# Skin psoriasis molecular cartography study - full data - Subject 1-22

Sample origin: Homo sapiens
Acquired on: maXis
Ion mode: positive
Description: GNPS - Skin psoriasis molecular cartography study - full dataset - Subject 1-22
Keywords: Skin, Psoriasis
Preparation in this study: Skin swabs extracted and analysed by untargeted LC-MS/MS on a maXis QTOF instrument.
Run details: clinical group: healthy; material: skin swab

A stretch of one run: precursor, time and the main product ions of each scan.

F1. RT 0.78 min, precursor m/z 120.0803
{"productMz": [120.081, 103.053], "h": [999, 107]}

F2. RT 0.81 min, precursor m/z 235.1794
{"productMz": [235.183, 86.098, 206.019, 192.994, 195.095, 194.045, 157.079], "h": [999, 167, 99, 85, 70, 63, 36]}

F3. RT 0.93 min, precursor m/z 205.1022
{"productMz": [188.069, 189.073, 146.057, 76.076, 160.098, 118.070], "h": [999, 96, 59, 54, 51, 48]}

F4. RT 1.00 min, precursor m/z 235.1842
{"productMz": [86.104, 101.059, 216.964, 132.099, 217.098, 229.998, 136.008], "h": [999, 511, 429, 415, 385, 311, 185]}

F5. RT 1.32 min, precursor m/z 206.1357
{"productMz": [206.138, 188.070, 189.070, 146.063, 170.125, 177.016, 144.078, 161.102, 170.059, 203.897], "h": [999, 673, 208, 180, 86, 73, 69, 65, 54, 47]}

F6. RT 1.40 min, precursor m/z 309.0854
{"productMz": [263.078, 309.090, 281.090, 237.054, 100.994, 264.102, 293.110, 297.098, 279.077, 219.045], "h": [999, 342, 149, 129, 110, 108, 108, 77, 69, 59]}

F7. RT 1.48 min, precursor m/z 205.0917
{"productMz": [188.069, 146.060, 189.070, 159.090, 106.992, 132.082], "h": [999, 229, 169, 86, 75, 68]}

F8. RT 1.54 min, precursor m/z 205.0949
{"productMz": [188.070, 159.093, 170.060, 189.072, 118.067, 187.990, 148.066, 130.063, 147.056, 124.079], "h": [999, 127, 121, 114, 101, 76, 75, 74, 65, 57]}

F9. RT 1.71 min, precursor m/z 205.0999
{"productMz": [188.070, 205.097, 189.073, 144.078], "h": [999, 261, 108, 78]}

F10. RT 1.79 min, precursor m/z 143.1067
{"productMz": [143.109, 125.098, 126.069, 138.995, 85.041, 84.962, 97.108, 126.007], "h": [999, 749, 183, 159, 118, 106, 104, 53]}

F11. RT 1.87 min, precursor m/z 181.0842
{"productMz": [181.082, 159.969, 125.061, 109.065, 111.967, 97.971], "h": [999, 421, 368, 315, 263, 256]}

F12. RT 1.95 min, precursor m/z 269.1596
{"productMz": [269.160, 207.118, 145.088, 199.961, 149.136, 101.065, 195.118, 209.120, 133.078, 247.026], "h": [999, 340, 297, 253, 225, 209, 190, 187, 178, 178]}
